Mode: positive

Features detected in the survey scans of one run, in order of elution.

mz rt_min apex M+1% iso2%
293.112 3.80 4.2e1 - -
420.148 3.81 3.7e1 - -
667.090 3.81 7.4e1 - -
174.970 3.81 6.9e1 - -
388.125 3.81 5.7e1 - -
373.113 3.81 5.4e1 - -
145.049 3.81 3.8e1 - -
487.040 3.82 1.3e2 - -
398.176 3.82 1.3e2 - -
325.106 3.82 1.3e2 - -
207.478 3.82 1.3e2 - -
797.185 3.82 1.2e2 - -
773.222 3.82 1.1e2 - -
378.016 3.82 1.1e2 - -
414.073 3.82 1.0e2 - -
602.074 3.82 9.2e1 51 -
432.175 3.82 7.7e1 - -
1186.263 3.82 7.5e1 - -
599.137 3.82 6.9e1 - -
674.104 3.82 5.3e1 - -
792.689 3.82 5.2e1 - -
349.067 3.82 5.0e1 - -
418.163 3.83 9.3e1 - -
531.152 3.83 6.0e1 - -
233.082 3.83 5.3e1 - -
459.046 3.83 3.9e1 - -
920.091 3.85 1.2e2 - -
921.088 3.85 1.2e2 - -
923.077 3.85 4.3e1 - -
431.102 3.86 5.7e1 - -
739.170 3.86 4.7e1 - -
1011.022 3.86 3.4e1 - -
558.172 3.86 9.9e1 - -
382.088 3.86 7.3e1 - -
534.981 3.86 7.1e1 - -
879.158 3.86 7.1e1 - -
398.104 3.86 6.7e1 - -
783.197 3.86 6.5e1 42 -
269.055 3.86 6.1e1 - -
385.105 3.86 5.2e1 - -
423.072 3.87 8.9e1 - -
319.140 3.87 8.3e1 - -
403.109 3.87 5.5e1 - -
531.973 3.87 4.0e1 - -
428.164 3.89 7.0e1 - -
355.171 3.91 1.3e2 - -
175.116 3.91 3.6e1 - -
742.202 3.96 8.4e1 - -
224.066 3.97 1.4e2 - -
432.173 3.97 1.2e2 - -
664.083 3.97 1.0e2 - -
226.078 3.97 1.0e2 - -
797.187 3.97 6.5e1 - -
175.039 3.97 6.1e1 - -
602.069 3.97 4.4e1 60 -
242.100 3.97 3.6e1 - -
811.167 3.97 3.6e1 - -
409.102 3.97 1.2e2 24 -
635.125 3.97 1.0e2 - -
790.252 3.97 8.8e1 - -
354.110 4.01 4.6e1 - -
186.955 4.06 6.2e1 - -
130.008 4.06 5.7e1 - -
478.159 4.08 6.5e1 - -
460.147 4.08 1.3e2 32 -
538.179 4.11 3.5e1 - -
433.104 4.13 5.6e1 - -
354.115 4.16 8.4e1 - -
128.951 4.17 7.1e1 - -
154.990 4.17 3.4e1 - -
186.956 4.19 7.2e1 - -
193.048 4.19 5.7e1 - -
130.967 4.19 9.7e1 - -
325.046 4.19 3.6e1 - -
484.170 4.20 9.0e1 - -
128.953 4.20 6.5e1 - -
649.061 4.25 9.8e1 30 -
487.014 4.25 7.0e1 - -
1243.175 4.25 4.9e1 44 -
162.055 4.25 1.0e2 - -
619.109 4.25 7.4e1 34 -
970.171 4.25 3.8e1 - -
127.041 4.27 6.1e1 - -
231.049 4.27 5.2e1 - -
417.054 4.27 5.0e1 - -
449.096 4.30 1.2e2 - -
154.989 4.30 4.3e1 - -
203.108 4.30 3.9e1 - -
130.007 4.30 5.9e1 - -
154.984 4.31 3.6e1 - -
710.202 4.35 3.6e1 - -
369.189 4.38 3.9e1 - -
207.139 4.39 5.8e1 16 -
443.287 4.40 5.9e1 - -
102.012 4.40 4.5e1 - -
182.977 4.40 3.6e1 - -
512.191 4.41 8.0e1 33 -
535.976 4.43 5.4e1 - -
741.189 4.44 5.8e1 - -
455.026 4.44 4.1e1 - -
